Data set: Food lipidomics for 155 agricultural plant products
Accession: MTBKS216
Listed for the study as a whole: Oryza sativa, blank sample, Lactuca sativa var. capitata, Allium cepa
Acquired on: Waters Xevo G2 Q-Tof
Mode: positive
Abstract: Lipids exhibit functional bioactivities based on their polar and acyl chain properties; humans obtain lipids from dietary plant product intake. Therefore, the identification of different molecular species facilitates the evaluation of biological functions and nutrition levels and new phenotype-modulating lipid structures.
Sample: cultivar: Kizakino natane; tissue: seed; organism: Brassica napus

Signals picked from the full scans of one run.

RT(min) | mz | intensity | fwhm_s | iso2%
1.75 | 348.2872 | 5.0e2 | 3 | -
1.76 | 183.1408 | 7.1e2 | 4 | -
1.77 | 504.3314 | 3.7e2 | 3 | -
1.77 | 526.4371 | 3.3e2 | 3 | -
1.78 | 195.1193 | 8.8e2 | 3 | -
1.78 | 193.1473 | 6.6e2 | 2 | -
1.78 | 305.2481 | 5.2e2 | 4 | -
1.78 | 283.2654 | 4.0e2 | 3 | -
1.78 | 369.1214 | 3.3e2 | 3 | -
1.78 | 319.2217 | 1.6e3 | 5 | -
1.78 | 107.0712 | 6.5e2 | 1 | -
1.78 | 226.1840 | 4.8e2 | 2 | -
1.78 | 156.1121 | 3.7e2 | 3 | -
1.79 | 267.1474 | 4.5e2 | 2 | -
1.79 | 172.1526 | 3.7e2 | 3 | -
1.80 | 228.1972 | 1.6e3 | 15 | -
1.80 | 179.0709 | 8.3e2 | 1 | -
1.80 | 199.1637 | 6.1e2 | 6 | -
1.80 | 190.9587 | 1.6e3 | 14 | -
1.80 | 570.4574 | 4.3e2 | 2 | -
1.81 | 149.0266 | 1.1e3 | 2 | -
1.81 | 339.2798 | 3.7e2 | 2 | -
1.81 | 251.1928 | 5.1e2 | 2 | -
1.81 | 275.2559 | 7.2e2 | 8 | -
1.81 | 163.1287 | 4.7e2 | 1 | -
1.81 | 241.2126 | 4.6e2 | 1 | -
1.81 | 194.1178 | 3.4e2 | 6 | -
1.82 | 114.0920 | 5.9e2 | 2 | -
1.82 | 512.4139 | 5.4e2 | 2 | -
1.82 | 179.0763 | 4.6e2 | 2 | -
1.82 | 105.9511 | 3.6e2 | 2 | -
1.82 | 229.2043 | 3.3e2 | 1 | -
1.83 | 279.1579 | 7.6e2 | 3 | -
1.83 | 488.2916 | 7.1e2 | 4 | -
1.83 | 345.2669 | 5.9e2 | 3 | -
1.83 | 151.0995 | 5.5e2 | 7 | -
1.83 | 339.2910 | 4.9e2 | 2 | -
1.83 | 405.2629 | 3.7e2 | 2 | -
1.83 | 205.0871 | 3.6e2 | 2 | -
1.83 | 545.3431 | 9.0e2 | 2 | -
1.83 | 244.1907 | 3.5e2 | 3 | -
1.84 | 509.2747 | 8.1e2 | 2 | -
1.84 | 255.2299 | 4.4e2 | 3 | -
1.85 | 526.4335 | 6.6e2 | 3 | -
1.85 | 226.1827 | 5.6e2 | 3 | -
1.86 | 129.1033 | 1.2e3 | 11 | -
1.86 | 380.3355 | 8.0e2 | 3 | -
1.86 | 518.3374 | 8.0e2 | 2 | -
1.86 | 275.2622 | 6.3e2 | 4 | -
1.86 | 546.3479 | 4.2e2 | 3 | -
1.86 | 107.0871 | 3.9e2 | 2 | -
1.86 | 139.0462 | 3.6e2 | 4 | -
1.87 | 119.0888 | 4.0e2 | 6 | -
1.88 | 135.0830 | 7.1e2 | 4 | -
1.88 | 173.1389 | 4.3e2 | 3 | -
1.88 | 187.1277 | 3.4e2 | 7 | -
1.88 | 468.3875 | 3.4e2 | 3 | -
1.88 | 135.0797 | 1.0e3 | 2 | -
1.88 | 251.1913 | 7.8e2 | 2 | -
1.88 | 145.9842 | 4.1e2 | 8 | -
1.88 | 418.2384 | 3.4e2 | 2 | -
1.88 | 311.2993 | 3.3e2 | 4 | -
1.89 | 153.0930 | 8.6e2 | 4 | -
1.89 | 149.0238 | 8.4e2 | 8 | -
1.89 | 125.1006 | 4.6e2 | 3 | -
1.89 | 199.1703 | 8.2e2 | 6 | -
1.89 | 135.1026 | 6.0e2 | 1 | -
1.89 | 155.1112 | 5.0e2 | 5 | -
1.90 | 107.0709 | 4.2e2 | 1 | -
1.90 | 111.0887 | 3.5e2 | 3 | -
1.90 | 255.2337 | 3.3e2 | 2 | -
1.90 | 279.1663 | 8.2e2 | 2 | -
1.90 | 309.2292 | 5.6e2 | 2 | -
1.91 | 523.3589 | 8.1e2 | 3 | -
1.91 | 258.1164 | 3.3e2 | 2 | -
1.91 | 390.2777 | 3.3e2 | 3 | -
1.91 | 114.0908 | 4.5e2 | 4 | -
1.92 | 226.1819 | 5.1e2 | 2 | -
1.92 | 329.2696 | 4.7e2 | 2 | -
1.92 | 368.3495 | 5.0e2 | 3 | -
1.93 | 105.9554 | 4.0e2 | 2 | -
1.93 | 526.4356 | 3.4e2 | 4 | -
1.93 | 199.1747 | 7.2e2 | 4 | -
1.93 | 149.0206 | 6.9e2 | 3 | -
1.93 | 526.4292 | 5.2e2 | 3 | -
1.94 | 199.1654 | 5.1e2 | 3 | -
1.94 | 139.0431 | 7.3e2 | 2 | -
1.94 | 275.2582 | 6.3e2 | 5 | -
1.94 | 111.1153 | 3.8e2 | 2 | -
1.95 | 283.2567 | 7.4e2 | 2 | -
1.95 | 289.2711 | 4.5e2 | 4 | -
1.95 | 187.1307 | 4.1e2 | 2 | -
1.95 | 380.3323 | 7.2e2 | 3 | -
1.95 | 299.2603 | 4.4e2 | 4 | -
1.95 | 405.2678 | 4.3e2 | 1 | -
1.95 | 193.1498 | 4.3e2 | 2 | -
1.96 | 287.2256 | 3.7e2 | 6 | -
1.96 | 319.2846 | 6.7e2 | 2 | -
1.96 | 193.1422 | 6.0e2 | 11 | -
1.96 | 570.4484 | 4.2e2 | 2 | -
1.96 | 418.2462 | 3.8e2 | 2 | -
1.96 | 279.2242 | 3.5e2 | 3 | -
1.96 | 391.2872 | 8.4e2 | 6 | -
1.96 | 198.0962 | 5.7e2 | 1 | -
1.97 | 199.1690 | 6.2e2 | 6 | -
1.97 | 129.1010 | 1.4e3 | 5 | -
1.97 | 504.3249 | 5.1e2 | 2 | -
1.97 | 207.1581 | 4.6e2 | 3 | -
1.97 | 111.0932 | 4.1e2 | 2 | -
1.98 | 614.4801 | 3.6e2 | 3 | -
1.98 | 438.3821 | 3.4e2 | 2 | -
1.98 | 267.1438 | 3.7e2 | 3 | -
1.99 | 405.2623 | 3.8e2 | 4 | -
2.00 | 228.1954 | 1.4e3 | 4 | -
2.00 | 119.0874 | 6.8e2 | 2 | -
2.00 | 121.1228 | 5.5e2 | 8 | -
2.00 | 114.0934 | 4.6e2 | 4 | -
2.00 | 309.2270 | 4.2e2 | 4 | -
2.00 | 346.2802 | 3.7e2 | 4 | -
2.00 | 171.1017 | 5.1e2 | 2 | -
2.00 | 156.1116 | 3.6e2 | 3 | -
2.00 | 205.0846 | 3.5e2 | 2 | -
2.01 | 172.1336 | 1.1e3 | 4 | -
2.01 | 335.2167 | 4.3e2 | 3 | -
2.01 | 198.1637 | 3.7e2 | 6 | -
2.01 | 283.2650 | 3.7e2 | 3 | -
2.02 | 226.1785 | 6.4e2 | 2 | -
2.02 | 255.2312 | 3.9e2 | 5 | -
2.02 | 525.3553 | 3.6e2 | 3 | -
2.03 | 353.2658 | 1.8e3 | 4 | -
2.03 | 370.2939 | 1.3e3 | 4 | -
2.03 | 149.0247 | 6.9e2 | 4 | -
2.03 | 315.2518 | 4.2e2 | 5 | -
2.04 | 445.3684 | 1.2e3 | 4 | -
2.04 | 279.1605 | 9.2e2 | 23 | -
2.04 | 392.2844 | 7.8e2 | 3 | -
2.04 | 462.3915 | 5.6e2 | 2 | -
2.04 | 524.3493 | 4.4e2 | 1 | -
2.04 | 102.0921 | 3.7e2 | 5 | -
2.04 | 438.3807 | 3.3e2 | 5 | -
2.05 | 190.9571 | 1.7e3 | 6 | -
2.05 | 179.0725 | 6.3e2 | 6 | -
2.05 | 139.0431 | 5.9e2 | 3 | -
2.05 | 283.2619 | 5.2e2 | 3 | -
2.06 | 299.2606 | 9.4e2 | 3 | -
2.06 | 251.1852 | 9.2e2 | 18 | -
2.06 | 292.2863 | 3.3e2 | 2 | -
2.06 | 215.0207 | 6.8e2 | 2 | -
2.06 | 299.2535 | 6.6e2 | 7 | -
2.06 | 285.2405 | 3.9e2 | 4 | -
2.06 | 373.2672 | 3.8e2 | 3 | -
2.06 | 163.1319 | 3.6e2 | 4 | -
2.06 | 504.3291 | 3.5e2 | 4 | -
2.06 | 113.0964 | 3.4e2 | 2 | -
2.07 | 480.3044 | 1.5e3 | 3 | -
2.07 | 289.2699 | 5.9e2 | 2 | -
2.07 | 480.3225 | 4.8e2 | 5 | -
2.07 | 207.1569 | 4.4e2 | 4 | -
2.07 | 418.2401 | 4.2e2 | 2 | -
2.07 | 215.0261 | 4.1e2 | 3 | -
2.07 | 371.3005 | 3.7e2 | 2 | -
2.07 | 405.2624 | 3.7e2 | 2 | -
2.07 | 275.2567 | 1.0e3 | 3 | -
2.07 | 352.3292 | 9.4e2 | 2 | -
2.07 | 267.1484 | 4.9e2 | 2 | -
2.07 | 307.2663 | 6.3e2 | 2 | -
2.07 | 291.1873 | 3.7e2 | 4 | -
2.08 | 139.0447 | 4.6e2 | 6 | -
2.08 | 149.0199 | 6.8e2 | 4 | -
2.08 | 315.2554 | 5.0e2 | 3 | -
2.08 | 256.2599 | 4.1e2 | 2 | -
2.08 | 139.0507 | 4.0e2 | 6 | -
2.09 | 226.1845 | 5.1e2 | 2 | -
2.09 | 482.4057 | 4.1e2 | 1 | -
2.09 | 391.2820 | 1.1e3 | 16 | -
2.09 | 199.1733 | 7.5e2 | 7 | -
2.10 | 284.2643 | 3.6e2 | 2 | -
2.10 | 199.1783 | 1.1e3 | 2 | -
2.10 | 444.3587 | 7.8e2 | 3 | -
2.10 | 193.1464 | 5.2e2 | 7 | -
2.10 | 127.1129 | 4.7e2 | 5 | -
2.10 | 269.2477 | 3.4e2 | 2 | -
2.11 | 460.3757 | 1.4e3 | 2 | -
2.11 | 461.3801 | 8.5e2 | 2 | -
2.11 | 465.3289 | 6.8e2 | 2 | -
2.11 | 346.2720 | 5.3e2 | 2 | -
2.11 | 354.3332 | 4.4e2 | 4 | -
2.11 | 319.2904 | 3.9e2 | 1 | -
2.11 | 145.9832 | 3.7e2 | 9 | -
2.12 | 287.2317 | 5.7e2 | 6 | -
2.12 | 171.1103 | 5.5e2 | 1 | -
2.12 | 624.4002 | 5.5e2 | 2 | -
2.12 | 275.2529 | 4.8e2 | 2 | -
2.12 | 188.9504 | 9.7e2 | 3 | -
2.12 | 199.1665 | 6.6e2 | 7 | -
2.12 | 229.1952 | 4.7e2 | 7 | -
2.12 | 392.3073 | 3.7e2 | 5 | -
2.12 | 187.1268 | 3.5e2 | 2 | -
2.12 | 350.3308 | 3.3e2 | 2 | -
2.13 | 321.2414 | 4.5e2 | 3 | -
2.13 | 629.3530 | 3.5e2 | 7 | -
2.14 | 263.2392 | 7.6e2 | 5 | -
2.14 | 337.3372 | 7.0e2 | 4 | -
2.14 | 255.2361 | 5.9e2 | 4 | -
2.14 | 111.1164 | 3.3e2 | 5 | -
2.15 | 691.2476 | 1.4e3 | 4 | -
2.15 | 674.2817 | 6.3e2 | 3 | -
2.15 | 226.1773 | 3.5e2 | 3 | -
2.16 | 195.1173 | 1.1e3 | 4 | -
2.16 | 708.3197 | 7.7e2 | 5 | -
2.16 | 282.2758 | 4.7e2 | 3 | -
2.16 | 151.0933 | 4.2e2 | 3 | -
2.17 | 184.0742 | 1.0e3 | 3 | -
2.17 | 251.1837 | 7.4e2 | 3 | -
2.17 | 346.2887 | 3.4e2 | 3 | -
2.18 | 604.3330 | 1.7e3 | 4 | 21
2.18 | 572.3851 | 8.6e2 | 3 | -
2.18 | 686.3132 | 8.0e2 | 5 | -
2.18 | 744.2519 | 6.2e2 | 3 | -
2.19 | 291.1912 | 5.2e2 | 4 | -
2.19 | 517.2868 | 4.7e2 | 2 | -
2.19 | 187.1277 | 4.5e2 | 5 | -
2.20 | 309.2276 | 5.8e2 | 4 | -
2.20 | 513.3361 | 5.1e2 | 4 | -
2.20 | 418.2431 | 4.2e2 | 4 | -
2.20 | 693.2348 | 6.4e2 | 4 | -
2.20 | 267.1512 | 4.0e2 | 8 | -
2.21 | 149.0234 | 1.1e3 | 3 | -
2.21 | 746.2378 | 6.4e2 | 4 | -
2.21 | 495.2996 | 3.3e2 | 3 | -
2.23 | 193.1403 | 7.1e2 | 4 | -
2.23 | 475.2937 | 4.4e2 | 4 | -
2.24 | 139.0455 | 4.9e2 | 2 | -
2.24 | 207.1573 | 3.9e2 | 6 | -
2.24 | 287.2201 | 3.6e2 | 3 | -
2.24 | 325.2707 | 3.5e2 | 7 | -
2.25 | 149.0263 | 7.5e2 | 3 | -
2.25 | 389.2700 | 5.4e2 | 4 | -
2.27 | 179.0703 | 1.3e3 | 2 | -
2.27 | 445.3628 | 4.7e2 | 2 | -
2.28 | 199.1711 | 7.3e2 | 4 | -
2.28 | 291.1977 | 4.9e2 | 3 | -
2.28 | 417.3006 | 3.5e2 | 2 | -
2.28 | 420.3310 | 1.5e3 | 2 | -
2.28 | 114.0912 | 6.9e2 | 12 | -
2.28 | 139.0405 | 4.1e2 | 1 | -
2.28 | 244.1953 | 3.6e2 | 2 | -
2.29 | 293.1749 | 7.5e2 | 1 | -
2.29 | 346.2719 | 5.1e2 | 2 | -
2.29 | 163.1274 | 3.7e2 | 3 | -
2.29 | 328.2670 | 3.9e2 | 3 | -
2.30 | 256.2649 | 6.8e2 | 3 | -
2.30 | 121.1229 | 5.1e2 | 6 | -
2.30 | 315.2507 | 4.7e2 | 2 | -
2.30 | 149.0229 | 6.7e2 | 1 | -
2.30 | 199.1772 | 4.7e2 | 2 | -
2.31 | 409.3742 | 6.3e2 | 2 | -
2.31 | 255.2305 | 5.5e2 | 3 | -
2.31 | 179.0693 | 4.8e2 | 3 | -
2.31 | 121.1262 | 6.2e2 | 1 | -
2.31 | 111.0921 | 4.3e2 | 4 | -
2.32 | 433.2982 | 3.5e2 | 2 | -
2.32 | 281.2489 | 5.9e2 | 2 | -
2.32 | 676.4554 | 3.5e2 | 2 | -
2.33 | 228.1956 | 1.2e3 | 5 | -
2.33 | 129.0988 | 7.0e2 | 3 | -
2.33 | 405.2596 | 5.2e2 | 3 | -
2.33 | 285.2384 | 3.6e2 | 3 | -
2.33 | 337.2771 | 1.8e3 | 2 | -
2.33 | 251.1828 | 9.1e2 | 2 | -
2.33 | 393.2406 | 7.9e2 | 3 | -
2.33 | 460.3626 | 3.9e2 | 2 | -
2.33 | 193.1460 | 6.6e2 | 2 | -
2.33 | 187.1280 | 5.8e2 | 2 | -
2.33 | 237.1684 | 4.0e2 | 8 | -
2.34 | 151.0965 | 7.0e2 | 3 | -
2.34 | 361.3035 | 6.3e2 | 2 | -
2.34 | 245.2248 | 5.4e2 | 2 | -
2.34 | 226.1848 | 5.3e2 | 1 | -
2.34 | 350.3015 | 7.5e2 | 3 | -
2.34 | 256.2612 | 6.2e2 | 1 | -
2.34 | 281.2448 | 5.6e2 | 2 | -
2.34 | 676.4644 | 4.9e2 | 2 | -
2.35 | 145.9893 | 6.6e2 | 2 | -
2.35 | 352.3211 | 8.4e2 | 5 | -
2.35 | 283.2625 | 8.1e2 | 5 | -
2.35 | 199.1679 | 7.7e2 | 2 | -
2.35 | 139.0440 | 7.0e2 | 1 | -
2.35 | 279.1613 | 6.8e2 | 5 | -
2.35 | 157.0968 | 3.5e2 | 3 | -
2.36 | 714.5173 | 4.5e2 | 2 | -
2.36 | 392.2840 | 3.9e2 | 2 | -
2.36 | 255.2265 | 3.7e2 | 2 | -
2.37 | 190.9621 | 1.2e3 | 2 | -
2.37 | 251.1866 | 1.0e3 | 13 | -
2.37 | 171.1014 | 3.6e2 | 4 | -
2.37 | 422.2933 | 3.6e2 | 2 | -
2.38 | 346.2867 | 7.5e2 | 1 | -
2.38 | 267.1409 | 5.2e2 | 2 | -
2.38 | 172.1521 | 3.9e2 | 2 | -
2.38 | 351.2407 | 3.5e2 | 2 | -
2.38 | 129.1031 | 1.3e3 | 5 | -
2.38 | 193.1457 | 5.0e2 | 2 | -
2.38 | 524.3702 | 3.9e2 | 3 | -
2.39 | 524.3913 | 4.4e2 | 3 | -
2.39 | 450.3133 | 4.4e2 | 1 | -
2.39 | 127.1121 | 4.1e2 | 3 | -
2.39 | 580.3995 | 1.1e3 | 1 | -
2.39 | 179.0691 | 6.7e2 | 3 | -
2.39 | 433.2944 | 3.6e2 | 2 | -
2.39 | 166.9579 | 3.3e2 | 4 | -
2.40 | 149.0243 | 1.1e3 | 9 | -
2.40 | 179.0734 | 4.5e2 | 8 | -
2.40 | 676.4578 | 5.4e2 | 2 | -
2.41 | 405.2597 | 8.9e2 | 1 | -
2.41 | 199.1637 | 7.3e2 | 3 | -
2.41 | 346.2698 | 4.8e2 | 1 | -
2.41 | 446.3400 | 3.8e2 | 3 | -
2.41 | 526.4231 | 3.4e2 | 1 | -
2.41 | 267.1364 | 3.3e2 | 3 | -
2.41 | 149.0209 | 1.0e3 | 2 | -
2.41 | 279.1510 | 6.6e2 | 3 | -
2.41 | 102.0908 | 4.0e2 | 6 | -
2.42 | 417.3051 | 5.6e2 | 4 | -
2.42 | 309.2266 | 3.8e2 | 3 | -
2.42 | 139.0440 | 7.2e2 | 3 | -
2.42 | 567.3827 | 5.0e2 | 2 | -
2.42 | 282.2841 | 3.8e2 | 4 | -
2.42 | 142.9400 | 3.4e2 | 3 | -
2.43 | 127.1162 | 4.3e2 | 1 | -
2.43 | 387.3119 | 3.8e2 | 1 | -
2.43 | 117.0914 | 3.5e2 | 4 | -
2.43 | 385.1281 | 1.2e3 | 4 | -
2.43 | 388.1209 | 4.2e2 | 1 | -
2.43 | 418.2392 | 4.2e2 | 4 | -
2.43 | 419.3170 | 4.0e2 | 2 | -
2.43 | 329.2720 | 3.8e2 | 3 | -
2.43 | 101.0582 | 5.0e2 | 2 | -
2.44 | 267.1443 | 5.8e2 | 4 | -
2.44 | 399.3124 | 4.2e2 | 2 | -
2.44 | 392.2071 | 4.0e2 | 3 | -
2.44 | 298.2688 | 5.6e2 | 1 | -
2.44 | 460.3560 | 5.5e2 | 3 | -
2.45 | 287.2338 | 4.1e2 | 2 | -
2.45 | 315.2478 | 3.9e2 | 3 | -
2.45 | 119.0912 | 3.6e2 | 2 | -
2.45 | 179.0663 | 6.0e2 | 1 | -
2.45 | 195.1258 | 4.8e2 | 3 | -
2.45 | 193.1422 | 4.6e2 | 3 | -
2.45 | 237.1710 | 3.7e2 | 1 | -
2.46 | 285.2454 | 7.2e2 | 2 | -
2.46 | 299.2532 | 4.0e2 | 4 | -
2.46 | 269.2454 | 4.0e2 | 2 | -
2.46 | 326.3021 | 1.1e3 | 3 | -
2.46 | 199.1676 | 6.0e2 | 3 | -
2.46 | 151.0952 | 4.7e2 | 3 | -
2.46 | 309.2332 | 3.8e2 | 1 | -
2.46 | 279.1540 | 3.5e2 | 2 | -
2.46 | 311.2978 | 3.4e2 | 2 | -
2.46 | 141.1262 | 3.3e2 | 3 | -
2.46 | 271.2709 | 1.4e3 | 2 | -
2.46 | 139.0467 | 8.7e2 | 2 | -
2.46 | 354.3390 | 5.0e2 | 3 | -
2.46 | 226.1817 | 4.4e2 | 2 | -
2.47 | 346.2934 | 5.5e2 | 4 | -
2.47 | 293.1778 | 5.2e2 | 4 | -
2.47 | 419.3061 | 5.0e2 | 2 | -
2.47 | 368.3116 | 3.4e2 | 4 | -
2.48 | 346.2740 | 5.5e2 | 2 | -
2.48 | 407.2737 | 4.4e2 | 2 | -
2.48 | 327.3085 | 4.8e2 | 2 | -
2.48 | 119.0871 | 3.4e2 | 2 | -
2.49 | 486.3662 | 5.2e2 | 2 | -
2.49 | 355.3455 | 6.0e2 | 3 | -
2.49 | 486.3870 | 3.6e2 | 3 | -
2.49 | 418.2449 | 3.5e2 | 5 | -
2.49 | 139.0513 | 3.4e2 | 2 | -
2.49 | 272.2778 | 3.3e2 | 4 | -
2.49 | 103.9561 | 5.8e2 | 1 | -
2.50 | 354.2956 | 3.9e2 | 3 | -
2.50 | 121.1187 | 3.6e2 | 2 | -
2.51 | 336.3263 | 1.1e3 | 3 | -
2.51 | 151.0978 | 5.2e2 | 12 | -
2.51 | 103.1134 | 5.0e2 | 1 | -
2.51 | 315.2518 | 4.5e2 | 2 | -
2.51 | 346.2795 | 4.0e2 | 3 | -
2.51 | 450.3238 | 3.8e2 | 2 | -
2.51 | 199.1760 | 5.4e2 | 2 | -
2.52 | 193.1420 | 6.3e2 | 8 | -
2.52 | 195.1217 | 5.9e2 | 1 | -
2.52 | 419.3217 | 4.0e2 | 2 | -
2.52 | 338.3407 | 3.9e2 | 2 | -
2.52 | 391.2784 | 1.2e3 | 3 | -
2.52 | 251.1850 | 8.7e2 | 8 | -
2.52 | 145.9873 | 5.4e2 | 3 | -
2.53 | 391.2983 | 7.0e2 | 5 | -
2.53 | 353.2650 | 5.4e2 | 2 | -
2.54 | 326.2990 | 5.5e2 | 1 | -
2.54 | 205.0805 | 4.4e2 | 2 | -
2.54 | 198.1578 | 3.9e2 | 2 | -
